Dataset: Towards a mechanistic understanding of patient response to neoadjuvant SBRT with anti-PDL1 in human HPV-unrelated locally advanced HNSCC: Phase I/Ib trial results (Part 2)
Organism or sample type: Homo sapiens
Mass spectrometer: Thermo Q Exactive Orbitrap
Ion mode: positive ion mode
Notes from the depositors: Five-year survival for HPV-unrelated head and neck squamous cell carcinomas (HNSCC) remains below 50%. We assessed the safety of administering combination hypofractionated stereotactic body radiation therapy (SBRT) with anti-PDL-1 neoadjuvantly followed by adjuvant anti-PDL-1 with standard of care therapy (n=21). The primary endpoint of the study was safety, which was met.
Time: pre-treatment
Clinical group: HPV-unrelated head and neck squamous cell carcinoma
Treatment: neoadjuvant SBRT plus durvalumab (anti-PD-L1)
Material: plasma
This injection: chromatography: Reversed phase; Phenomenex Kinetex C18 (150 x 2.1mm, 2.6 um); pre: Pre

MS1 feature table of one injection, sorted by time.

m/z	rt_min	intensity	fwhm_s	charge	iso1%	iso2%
246.055	0.88	8.0e4	2	-	-	-
175.024	0.88	7.6e4	4	-	-	-
335.978	0.88	7.5e4	2	-	-	-
202.118	0.88	6.8e4	2	-	-	-
130.978	0.88	6.2e4	8	-	-	-
205.086	0.88	6.2e4	15	-	-	-
230.009	0.88	6.0e4	2	-	-	-
113.060	0.88	5.8e4	56	-	-	-
176.055	0.88	5.8e4	9	-	-	-
147.029	0.88	5.3e4	4	-	-	-
156.023	0.88	5.3e4	5	-	-	-
289.981	0.88	4.8e4	7	-	-	-
538.035	0.88	4.7e4	6	-	-	-
189.981	0.88	4.0e4	2	-	-	-
187.000	0.88	3.6e4	4	-	-	-
160.080	0.88	2.7e4	2	-	-	-
202.029	0.88	6.7e4	5	-	-	-
465.968	0.88	3.2e4	6	-	-	-
160.097	0.88	2.8e4	4	-	-	-
234.170	0.88	2.5e4	2	-	-	-
447.991	0.89	5.8e4	8	-	-	-
70.013	0.89	4.9e4	13	-	-	-
120.025	0.89	4.2e4	14	-	-	-
228.232	0.89	4.1e4	3	-	-	-
73.065	0.89	4.0e4	51	-	-	-
124.039	0.89	3.7e4	2	-	-	-
159.083	0.89	3.1e4	4	-	-	-
110.009	0.89	3.0e4	2	-	-	-
94.065	0.89	2.9e4	15	-	-	-
302.019	0.89	2.2e5	33	-	-	-
230.982	0.89	4.6e4	4	-	-	-
322.076	0.89	4.1e4	4	-	-	-
205.064	0.89	4.0e4	2	-	-	-
691.012	0.89	3.7e4	5	-	-	-
145.980	0.89	2.7e4	2	-	-	-
345.018	0.90	3.6e4	8	-	-	-
96.515	0.91	4.7e4	6	-	-	-
153.127	0.91	4.5e4	28	-	-	-
126.055	0.91	3.4e4	3	-	-	-
708.038	0.91	3.4e4	18	-	-	-
153.033	0.91	2.5e4	2	-	-	-
145.134	0.91	1.0e5	23	-	-	-
87.055	0.91	6.7e4	49	-	-	-
236.074	0.91	5.7e4	16	-	-	-
144.066	0.91	4.8e4	33	-	-	-
69.070	0.91	4.1e4	18	-	-	-
157.086	0.91	3.9e4	14	-	-	-
387.989	0.91	3.8e4	6	-	-	-
305.018	0.91	3.8e4	42	-	-	-
130.123	0.91	3.6e4	17	-	-	-
126.091	0.91	3.1e4	4	-	-	-
209.154	0.92	2.8e4	4	-	-	-
89.507	0.92	4.5e4	4	-	-	-
363.036	0.93	1.3e5	26	-	-	-
112.519	0.93	6.2e4	6	-	-	-
444.989	0.93	3.2e4	3	-	-	-
190.987	0.93	3.2e4	3	-	-	-
104.107	0.93	3.6e5	23	-	-	-
344.013	0.93	3.3e5	34	-	-	-
214.003	0.93	8.1e4	10	-	-	-
695.017	0.93	7.6e4	12	-	-	-
190.050	0.93	4.0e4	6	-	-	-
122.060	0.93	3.4e4	7	-	-	-
488.960	0.93	3.4e4	23	-	-	-
101.096	0.93	3.0e4	7	-	-	-
172.977	0.94	2.4e5	16	-	-	-
176.128	0.94	3.6e4	20	-	-	-
101.011	0.94	3.0e4	4	-	-	-
175.511	0.95	1.5e5	16	-	-	-
101.509	0.95	8.2e4	51	-	-	-
139.087	0.95	3.7e4	23	-	-	-
160.097	0.95	3.2e4	7	-	-	-
136.062	0.95	2.5e4	2	-	-	-
129.055	0.95	2.3e4	2	-	-	-
716.022	0.95	3.3e4	15	-	-	-
85.028	0.96	2.8e4	3	-	-	-
112.519	0.96	6.5e4	2	-	-	-
176.010	0.96	6.2e4	6	-	-	-
477.104	0.96	5.8e4	10	-	-	-
368.994	0.96	3.1e4	3	-	-	-
250.147	0.96	2.5e4	2	-	-	-
325.220	0.97	3.3e4	7	-	-	-
171.959	0.97	2.8e4	3	-	-	-
155.070	0.97	2.6e4	7	-	-	-
224.988	0.97	2.6e4	3	-	-	-
103.095	0.97	9.1e4	23	-	-	-
351.020	0.97	6.6e4	2	-	-	-
179.093	0.97	4.2e4	6	-	-	-
128.071	0.97	3.8e4	54	-	-	-
168.123	0.97	3.6e4	12	-	-	-
244.997	0.97	3.2e4	9	-	-	-
235.169	0.97	3.2e4	12	-	-	-
290.978	0.97	2.8e4	2	-	-	-
185.128	0.97	2.6e4	4	-	-	-
174.112	0.97	2.4e4	3	-	-	-
237.954	0.98	1.4e5	37	-	-	-
85.065	0.98	5.9e4	28	-	-	-
92.071	0.98	5.0e4	26	-	-	-
102.066	0.98	4.0e4	12	-	-	-
180.990	0.98	2.8e4	2	-	-	-
169.097	0.98	2.7e4	3	-	-	-
138.480	0.99	3.5e4	5	-	-	-
95.044	0.99	2.7e4	3	-	-	-
110.009	1.00	2.0e4	2	-	-	-
195.526	1.01	5.3e4	11	-	-	-
196.024	1.01	3.9e4	12	-	-	-
158.081	1.01	3.4e4	48	-	-	-
126.091	1.02	3.4e4	15	-	-	-
101.096	1.02	2.8e4	6	-	-	-
262.037	1.02	2.8e4	1	-	-	-
181.122	1.02	2.6e4	7	-	-	-
138.980	1.03	2.1e4	2	-	-	-
373.015	1.04	1.2e5	28	-	-	-
194.117	1.04	8.9e4	7	-	-	-
79.018	1.04	6.1e4	47	-	-	-
87.044	1.04	5.0e4	58	-	-	-
447.106	1.04	4.4e4	2	-	-	-
171.138	1.04	3.2e4	6	-	-	-
250.147	1.04	3.1e4	5	-	-	-
345.018	1.04	3.1e4	7	-	-	-
155.994	1.04	2.8e4	2	-	-	-
118.978	1.04	2.6e4	3	-	-	-
174.112	1.04	2.5e4	2	-	-	-
99.014	1.05	3.0e4	5	-	-	-
195.087	1.05	2.9e4	20	-	-	-
173.079	1.05	2.8e4	4	-	-	-
369.024	1.05	1.9e5	35	-	-	-
370.023	1.05	1.5e5	35	-	-	-
226.083	1.05	6.4e4	6	-	-	-
336.018	1.05	5.6e4	43	-	-	-
355.042	1.05	5.0e4	41	-	-	-
157.097	1.05	3.4e4	6	-	-	-
198.052	1.05	3.1e4	6	-	-	-
123.117	1.05	3.0e4	4	-	-	-
161.128	1.05	2.5e4	2	-	-	-
85.028	1.05	2.3e4	3	-	-	-
249.054	1.06	8.2e4	10	-	-	-
260.149	1.06	4.9e4	4	-	-	-
243.027	1.06	2.9e4	7	-	-	-
83.037	1.07	2.1e4	3	-	-	-
102.055	1.08	1.7e5	23	-	-	-
459.196	1.08	6.4e4	3	-	-	-
154.050	1.08	6.1e4	7	-	-	-
158.117	1.08	5.3e4	24	-	-	-
85.078	1.08	3.9e4	20	-	-	-
101.011	1.08	3.3e4	7	-	-	-
99.080	1.08	3.2e4	15	-	-	-
368.995	1.08	3.1e4	11	-	-	-
124.039	1.08	2.9e4	7	-	-	-
132.035	1.08	2.9e4	5	-	-	-
125.060	1.08	2.8e4	6	-	-	-
153.936	1.08	2.2e4	2	-	-	-
241.216	1.08	2.0e4	4	-	-	-
209.153	1.08	1.9e4	2	-	-	-
153.066	1.08	2.9e5	7	-	-	-
181.026	1.08	1.2e5	8	-	-	-
112.520	1.08	9.5e4	8	-	-	-
141.102	1.08	5.6e4	26	-	-	-
162.058	1.08	4.0e4	9	-	-	-
138.480	1.08	3.7e4	32	-	-	-
201.972	1.09	3.2e4	42	-	-	-
102.535	1.09	3.2e4	5	-	-	-
126.055	1.09	2.3e4	4	-	-	-
218.138	1.10	1.9e5	5	-	-	-
203.994	1.10	2.8e4	2	-	-	-
171.138	1.10	2.4e4	3	-	-	-
335.018	1.11	6.3e4	39	-	-	-
146.081	1.11	4.5e4	21	-	-	-
428.036	1.11	3.2e4	6	-	-	-
160.097	1.11	2.9e4	10	-	-	-
173.081	1.11	2.0e4	4	-	-	-
349.007	1.12	1.3e5	54	-	-	-
83.068	1.12	7.2e4	25	-	-	-
489.958	1.12	4.4e4	23	-	-	-
101.011	1.12	3.3e4	4	-	-	-
143.107	1.12	2.6e4	9	-	-	-
213.185	1.12	2.1e4	4	-	-	-
378.040	1.12	1.8e5	32	-	-	-
397.071	1.12	7.3e4	23	-	-	-
339.011	1.12	4.1e4	24	-	-	-
155.993	1.12	3.6e4	5	-	-	-
133.097	1.12	3.4e4	35	-	-	-
86.084	1.12	3.1e4	12	-	-	-
95.044	1.12	3.0e4	4	-	-	-
153.033	1.12	2.8e4	14	-	-	-
174.012	1.12	2.8e4	7	-	-	-
85.028	1.12	2.6e4	4	-	-	-
195.526	1.12	2.5e4	3	-	-	-
161.128	1.12	2.4e4	5	-	-	-
174.112	1.12	2.2e4	2	-	-	-
178.086	1.13	7.0e4	7	-	-	-
179.093	1.13	4.6e4	18	-	-	-
138.980	1.13	3.6e4	7	-	-	-
96.515	1.13	3.4e4	9	-	-	-
196.097	1.13	3.4e4	3	-	-	-
122.547	1.14	8.4e4	7	-	-	-
351.020	1.14	4.6e4	9	-	-	-
120.102	1.15	5.1e4	29	-	-	-
352.046	1.15	3.7e4	40	-	-	-
208.039	1.15	3.5e4	9	-	-	-
144.043	1.15	3.5e4	34	-	-	-
119.014	1.15	2.7e4	4	-	-	-
125.107	1.15	1.9e5	23	-	-	-
143.118	1.15	9.5e4	23	-	-	-
162.149	1.15	8.2e4	22	-	-	-
142.123	1.15	6.0e4	11	-	-	-
127.123	1.15	5.4e4	23	-	-	-
157.994	1.15	4.2e4	15	-	-	-
127.087	1.15	3.6e4	14	-	-	-
379.043	1.15	2.9e4	8	-	-	-
229.011	1.15	2.8e4	4	-	-	-
113.107	1.15	2.6e4	5	-	-	-
660.082	1.15	2.4e4	3	-	-	-
203.994	1.15	2.2e4	3	-	-	-
127.075	1.16	4.0e4	2	-	-	-
97.040	1.16	3.0e4	24	-	-	-
176.055	1.16	2.4e4	3	-	-	-
88.023	1.17	3.2e4	4	-	-	-
345.018	1.17	2.9e4	4	-	-	-
216.069	1.17	5.5e4	8	-	-	-
126.055	1.17	2.1e4	3	-	-	-
159.084	1.18	2.4e4	3	-	-	-
97.065	1.18	2.0e4	2	-	-	-
127.075	1.18	2.9e4	2	-	-	-
177.102	1.18	2.7e4	2	-	-	-
163.075	1.18	2.5e4	31	-	-	-
288.004	1.18	2.4e4	5	-	-	-
120.044	1.18	2.2e4	7	-	-	-
91.050	1.18	1.9e4	4	-	-	-
160.076	1.19	5.1e4	6	-	-	-
201.008	1.20	1.3e5	19	-	-	-
242.034	1.20	6.5e4	16	-	-	-
155.070	1.20	3.0e4	37	-	-	-
125.060	1.20	2.1e4	8	-	-	-
70.492	1.21	2.8e4	7	-	-	-
101.011	1.21	2.6e4	4	-	-	-
102.535	1.21	3.2e4	4	-	-	-
94.545	1.21	2.9e4	4	-	-	-
235.169	1.21	2.3e4	12	-	-	-
120.024	1.22	2.0e5	46	-	-	-
102.013	1.22	9.6e4	45	-	-	-
224.076	1.22	9.5e4	8	-	-	-
388.046	1.22	8.5e4	34	-	-	-
252.071	1.22	6.8e4	10	-	-	-
199.999	1.22	3.9e4	39	-	-	-
101.011	1.22	3.7e4	3	-	-	-
157.122	1.22	3.3e4	4	-	-	-
326.937	1.22	2.7e4	4	-	-	-
127.039	1.22	2.6e4	10	-	-	-
99.014	1.23	5.4e4	1	-	-	-
95.044	1.23	3.6e4	3	-	-	-
185.153	1.23	3.0e4	5	-	-	-
353.010	1.23	2.7e4	2	-	-	-
196.045	1.23	2.4e4	9	-	-	-
83.038	1.23	2.3e4	5	-	-	-
204.989	1.23	2.1e4	2	-	-	-
109.022	1.25	4.5e4	20	-	-	-
193.034	1.25	2.5e4	8	-	-	-
193.989	1.26	1.9e4	2	-	-	-
171.034	1.27	1.1e5	42	-	-	-
393.001	1.27	9.4e4	35	-	-	-
338.016	1.27	6.7e4	42	-	-	-
99.014	1.27	5.5e4	2	-	-	-
353.045	1.27	3.3e4	37	-	-	-
493.995	1.27	2.9e4	22	-	-	-
91.050	1.27	2.6e4	12	-	-	-
227.200	1.27	2.5e4	3	-	-	-
177.952	1.27	2.0e5	46	-	-	-
355.024	1.27	1.3e5	35	-	-	-
193.965	1.27	5.1e4	48	-	-	-
351.087	1.27	4.0e4	14	-	-	-
359.007	1.27	3.4e4	21	-	-	-
203.994	1.27	3.3e4	9	-	-	-
208.039	1.27	2.7e4	23	-	-	-
126.055	1.27	2.2e4	3	-	-	-
94.065	1.27	2.0e4	6	-	-	-
176.013	1.28	9.9e4	45	-	-	-
234.956	1.28	3.5e4	36	-	-	-
310.022	1.28	2.7e4	4	-	-	-
87.092	1.29	2.5e5	45	-	-	-
103.087	1.29	6.4e4	29	-	-	-
111.092	1.29	5.6e4	13	-	-	-
100.087	1.29	5.2e4	37	-	-	-
199.029	1.29	1.1e5	39	-	-	-
119.081	1.29	7.9e4	16	-	-	-
86.079	1.29	2.7e4	4	-	-	-
188.071	1.29	2.4e4	4	-	-	-
70.029	1.30	5.9e4	13	-	-	-
366.058	1.30	3.3e4	9	-	-	-
388.134	1.30	3.3e4	9	-	-	-
96.515	1.30	3.2e4	7	-	-	-
101.011	1.30	2.9e4	5	-	-	-
70.013	1.30	2.3e4	3	-	-	-
241.216	1.30	2.1e4	10	-	-	-
371.144	1.30	5.2e4	11	-	-	-
375.166	1.30	5.0e4	15	-	-	-
132.035	1.30	3.5e4	8	-	-	-
209.153	1.30	2.2e4	5	-	-	-
151.063	1.30	2.2e4	4	-	-	-
117.970	1.31	1.2e5	50	-	-	-
493.181	1.31	4.3e4	11	-	-	-
116.082	1.31	3.1e4	19	-	-	-
139.963	1.31	2.3e4	3	-	-	-
94.065	1.31	2.2e4	3	-	-	-
83.037	1.31	2.0e4	2	-	-	-
326.936	1.31	2.0e4	8	-	-	-
137.964	1.31	2.0e4	4	-	-	-
343.016	1.31	1.9e4	2	-	-	-
116.972	1.32	1.7e5	53	-	-	-
426.046	1.32	3.2e4	8	-	-	-
425.048	1.32	3.1e4	14	-	-	-
86.084	1.32	3.0e4	20	-	-	-
350.084	1.32	2.3e5	11	-	-	-
171.138	1.32	2.3e4	4	-	-	-
108.517	1.34	2.1e5	51	-	-	-
88.023	1.34	3.1e4	18	-	-	-
70.492	1.34	2.3e4	2	-	-	-
134.972	1.34	2.8e5	47	-	-	-
127.112	1.34	2.2e4	4	-	-	-
94.546	1.34	2.0e4	5	-	-	-
75.055	1.35	2.4e5	38	-	-	-
149.940	1.35	5.7e4	27	-	-	-
128.019	1.35	4.3e4	35	-	-	-
127.087	1.35	2.5e4	10	-	-	-
124.977	1.35	2.5e4	6	-	-	-
76.076	1.35	2.3e4	8	-	-	-
115.050	1.35	1.8e4	4	-	-	-
162.967	1.35	3.8e5	46	-	-	-
130.008	1.35	2.5e5	47	-	-	-
143.959	1.35	1.5e5	54	-	-	-
161.969	1.35	1.5e5	52	-	-	-
126.103	1.35	1.2e5	16	-	-	-
98.071	1.35	8.8e4	27	-	-	-
127.039	1.35	3.5e4	25	-	-	-
142.097	1.35	3.3e4	11	-	-	-
118.978	1.35	3.1e4	36	-	-	-
200.996	1.35	2.7e4	11	-	-	-
159.084	1.35	2.6e4	9	-	-	-
112.076	1.35	2.4e4	4	-	-	-
125.060	1.35	2.2e4	5	-	-	-
109.515	1.36	1.0e5	38	-	-	-
133.975	1.36	9.9e4	50	-	-	-
99.055	1.36	6.6e4	54	-	-	-
99.014	1.36	6.2e4	6	-	-	-
255.231	1.36	5.9e4	42	-	-	-
151.075	1.36	2.4e4	17	-	-	-
85.028	1.36	2.4e4	11	-	-	-
137.096	1.36	2.1e4	4	-	-	-
131.974	1.37	1.7e5	33	-	-	-
113.107	1.37	3.0e4	11	-	-	-
138.980	1.37	2.6e4	12	-	-	-
172.018	1.37	2.5e4	11	-	-	-
83.536	1.37	2.1e4	4	-	-	-
129.091	1.37	2.1e4	3	-	-	-
128.118	1.37	5.4e4	28	-	-	-
181.993	1.37	3.4e4	8	-	-	-
183.138	1.37	2.3e4	9	-	-	-
133.930	1.38	7.0e4	53	-	-	-
163.965	1.38	5.7e4	51	-	-	-
118.967	1.39	7.6e4	53	-	-	-
176.972	1.40	9.7e4	31	-	-	-
385.991	1.40	2.3e4	3	-	-	-
148.977	1.41	9.6e4	33	-	-	-
153.033	1.41	2.8e4	22	-	-	-
190.993	1.42	1.2e5	16	-	-	-
153.998	1.42	9.1e4	12	-	-	-
156.981	1.42	4.4e4	23	-	-	-
232.154	1.42	2.2e4	3	-	-	-
172.956	1.42	4.0e5	37	-	-	-
131.930	1.42	5.6e4	28	-	-	-
137.964	1.42	2.1e4	5	-	-	-
159.006	1.42	1.9e4	3	-	-	-
70.013	1.42	1.7e4	3	-	-	-
159.969	1.43	1.9e5	31	-	-	-
162.998	1.43	1.7e5	20	-	-	-
148.018	1.43	1.6e5	42	-	-	-
174.953	1.43	9.6e4	16	-	-	-
152.939	1.43	9.6e4	46	-	-	-
167.977	1.43	7.6e4	13	-	-	-
141.979	1.43	6.1e4	21	-	-	-
99.014	1.43	5.7e4	4	-	-	-
156.966	1.43	4.4e4	31	-	-	-
132.035	1.43	4.0e4	14	-	-	-
95.044	1.43	3.0e4	10	-	-	-
153.936	1.43	2.9e4	11	-	-	-
229.011	1.43	2.5e4	5	-	-	-
127.112	1.43	2.3e4	17	-	-	-
234.133	1.43	2.2e4	5	-	-	-
193.034	1.43	2.2e4	3	-	-	-
114.964	1.43	2.1e4	14	-	-	-
204.967	1.43	2.1e4	3	-	-	-
101.011	1.44	2.9e4	9	-	-	-
250.147	1.44	2.3e4	8	-	-	-
211.131	1.44	2.0e4	3	-	-	-
180.950	1.45	4.0e4	16	-	-	-
155.990	1.45	2.4e4	11	-	-	-
130.966	1.45	1.2e5	36	-	-	-
192.976	1.45	1.0e5	13	-	-	-
194.975	1.45	8.9e4	12	-	-	-
138.986	1.45	8.3e4	22	-	-	-
